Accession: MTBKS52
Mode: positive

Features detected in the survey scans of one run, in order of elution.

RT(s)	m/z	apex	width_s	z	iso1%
919	505.250	1.6e1	6	-	-
919	527.533	1.5e1	5	-	-
920	144.983	5.6e1	12	-	-
920	562.538	4.4e1	15	-	-
920	594.590	4.1e1	18	-	-
920	638.643	2.7e1	5	-	-
920	660.639	2.4e1	12	-	-
920	167.987	2.3e1	9	-	-
920	286.905	2.2e1	11	-	-
920	676.674	2.2e1	7	-	-
920	649.640	2.2e1	5	-	-
920	291.890	1.4e1	6	-	-
920	539.201	1.3e1	3	-	-
920	548.517	4.3e1	9	-	-
920	142.990	3.8e1	8	-	-
920	582.594	3.5e1	12	-	-
920	515.358	2.7e1	8	1	44
920	670.635	1.7e1	3	-	-
920	509.473	1.5e1	4	-	-
920	285.918	1.4e1	4	-	-
920	700.678	1.4e1	11	-	-
921	592.571	4.4e1	3	-	-
921	618.601	3.1e1	15	-	-
921	565.557	2.7e1	6	-	-
921	498.500	2.6e1	13	-	-
921	624.639	2.5e1	11	-	-
921	597.623	1.7e1	10	-	-
921	645.628	1.6e1	5	-	-
921	207.015	1.3e1	8	-	-
921	102.509	1.3e1	5	-	-
921	570.588	1.2e1	4	-	-
921	580.583	4.6e1	3	-	-
921	223.989	4.3e1	21	-	-
921	496.487	2.8e1	3	-	-
921	658.643	2.6e1	6	-	-
921	623.634	2.3e1	7	-	-
921	635.634	2.2e1	8	-	-
921	688.674	2.0e1	6	-	-
921	561.515	1.5e1	4	-	-
921	530.475	1.4e1	5	-	-
921	497.484	1.3e1	5	-	-
921	643.608	1.2e1	3	-	-
921	154.967	1.2e1	3	-	-
922	550.530	5.5e1	5	-	-
922	559.378	2.1e1	4	-	-
922	492.452	1.5e1	5	-	-
922	596.613	3.0e1	10	-	-
922	512.512	3.0e1	11	-	-
922	413.278	2.8e1	5	-	-
922	690.677	2.2e1	6	-	-
922	525.521	2.0e1	10	-	-
922	706.718	1.5e1	5	-	-
922	543.203	1.5e1	4	-	-
922	101.965	1.5e1	6	-	-
923	632.605	3.6e1	13	-	-
923	610.615	3.5e1	3	-	-
923	648.637	3.5e1	8	-	-
923	563.534	2.4e1	10	-	-
923	633.622	2.2e1	7	-	-
923	185.987	1.5e1	3	-	-
923	538.524	5.0e1	3	-	-
923	565.539	2.4e1	5	-	-
923	637.647	2.1e1	5	-	-
923	647.634	2.1e1	6	-	-
923	523.494	1.8e1	8	-	-
923	521.477	1.5e1	7	-	-
923	505.258	1.4e1	7	-	-
923	545.401	1.3e1	3	-	-
924	602.561	2.8e1	10	-	-
924	520.490	2.7e1	5	-	-
924	450.378	2.2e1	6	-	-
924	614.577	2.0e1	4	-	-
924	547.497	1.6e1	5	-	-
924	661.622	1.6e1	6	-	-
924	518.477	1.5e1	4	-	-
924	313.910	1.5e1	8	-	-
924	136.022	1.2e1	6	-	-
924	967.540	1.2e1	6	-	-
924	471.319	3.7e1	5	-	-
924	575.531	2.3e1	6	-	-
924	532.486	2.2e1	5	1	50
924	301.146	1.1e1	5	-	-
925	578.564	5.6e1	10	-	-
925	522.507	3.7e1	5	-	-
925	626.650	2.1e1	7	-	-
925	577.549	2.0e1	3	-	-
925	539.546	2.0e1	5	-	-
925	631.596	1.6e1	7	-	-
925	453.781	3.7e1	6	-	-
925	616.577	3.3e1	14	-	-
925	589.550	3.0e1	4	-	-
925	541.207	2.5e1	12	-	-
925	591.570	2.4e1	5	-	-
925	494.806	2.4e1	16	-	-
925	549.530	2.4e1	7	-	-
925	535.504	1.5e1	8	-	-
925	124.967	1.2e1	8	-	-
925	513.514	1.2e1	10	-	-
925	111.876	1.1e1	4	-	-
925	186.147	1.1e1	11	-	-
926	621.624	2.8e1	6	-	-
926	676.661	2.5e1	8	-	-
926	103.959	2.4e1	16	-	-
926	570.497	1.2e1	3	-	-
926	313.272	4.9e1	9	-	-
926	648.651	4.2e1	3	-	-
926	580.581	3.9e1	4	-	-
926	542.548	2.4e1	5	-	-
926	570.592	2.2e1	5	-	-
926	112.088	1.7e1	5	-	-
927	692.619	3.0e1	3	-	-
927	647.624	2.4e1	6	-	-
927	539.536	2.3e1	3	-	-
927	609.614	2.2e1	4	-	-
927	700.684	1.5e1	6	-	-
927	355.285	1.3e1	7	-	-
927	186.980	5.6e1	11	-	-
927	576.554	4.5e1	13	-	-
927	610.619	3.8e1	5	-	-
927	665.673	1.5e1	6	-	-
928	142.989	4.0e1	12	-	-
928	619.604	2.2e1	3	-	-
928	567.566	2.2e1	4	-	-
928	586.528	2.0e1	5	-	-
928	530.472	1.8e1	3	-	-
928	113.963	1.8e1	7	-	-
928	620.611	4.8e1	14	-	-
928	638.658	3.9e1	6	-	-
928	635.621	2.2e1	9	-	-
928	102.126	1.7e1	3	-	-
928	528.548	1.7e1	6	-	-
928	156.995	1.3e1	6	-	-
928	718.731	1.2e1	6	-	-
929	608.619	4.1e1	4	-	-
929	602.573	3.4e1	8	-	-
929	662.649	2.9e1	5	-	-
929	678.680	2.8e1	8	-	-
929	680.688	1.8e1	6	-	-
929	651.662	1.7e1	6	-	-
929	504.449	1.5e1	5	-	-
929	694.706	1.5e1	4	-	-
929	714.694	1.4e1	3	-	-
929	145.955	5.2e1	21	-	-
929	634.630	4.8e1	24	-	-
929	229.145	2.1e1	4	-	-
929	525.522	1.9e1	5	-	-
930	540.546	4.9e1	14	-	-
930	604.576	4.2e1	13	-	-
930	471.333	3.4e1	9	-	-
930	630.592	3.1e1	6	-	-
930	663.664	2.3e1	4	-	-
930	649.649	2.0e1	7	-	-
930	273.167	1.7e1	9	-	-
930	100.961	1.7e1	10	-	-
930	157.085	1.1e1	3	-	-
930	522.499	5.2e1	17	-	-
930	186.983	5.1e1	4	-	-
930	576.544	5.1e1	16	-	-
930	650.649	3.3e1	6	-	-
930	114.018	3.0e1	7	-	-
930	652.669	2.6e1	8	-	-
930	215.125	1.6e1	12	-	-
930	167.991	1.4e1	10	-	-
931	588.549	3.6e1	5	-	-
931	551.535	3.2e1	14	-	-
931	638.640	2.9e1	7	-	-
931	595.602	2.8e1	11	-	-
931	539.526	2.6e1	4	-	-
931	546.504	2.5e1	5	-	-
931	704.697	1.7e1	7	-	-
931	629.594	1.6e1	3	-	-
931	621.450	1.1e1	5	-	-
931	442.448	1.1e1	4	-	-
932	524.515	4.6e1	15	-	-
932	603.564	3.0e1	8	-	-
932	520.480	2.7e1	6	-	-
932	581.579	2.7e1	3	-	-
932	482.471	2.7e1	18	-	-
932	114.015	2.3e1	15	-	-
932	484.484	1.9e1	8	-	-
932	182.193	1.5e1	11	-	-
932	606.589	4.6e1	10	-	-
932	647.635	2.1e1	9	-	-
932	587.528	2.1e1	7	-	-
932	585.526	1.2e1	5	-	-
933	550.530	5.7e1	12	-	-
933	594.595	5.5e1	11	-	-
933	582.599	3.6e1	10	-	-
933	539.535	2.7e1	6	-	-
933	619.597	2.4e1	4	-	-
933	229.140	2.2e1	6	-	-
933	645.612	1.8e1	10	-	-
933	700.665	1.7e1	5	-	-
933	533.493	1.5e1	4	-	-
933	570.472	1.1e1	4	-	-
933	620.618	4.6e1	7	-	-
933	512.518	3.4e1	10	-	-
933	672.654	2.9e1	4	-	-
933	607.605	2.6e1	16	-	-
933	241.892	1.4e1	5	-	-
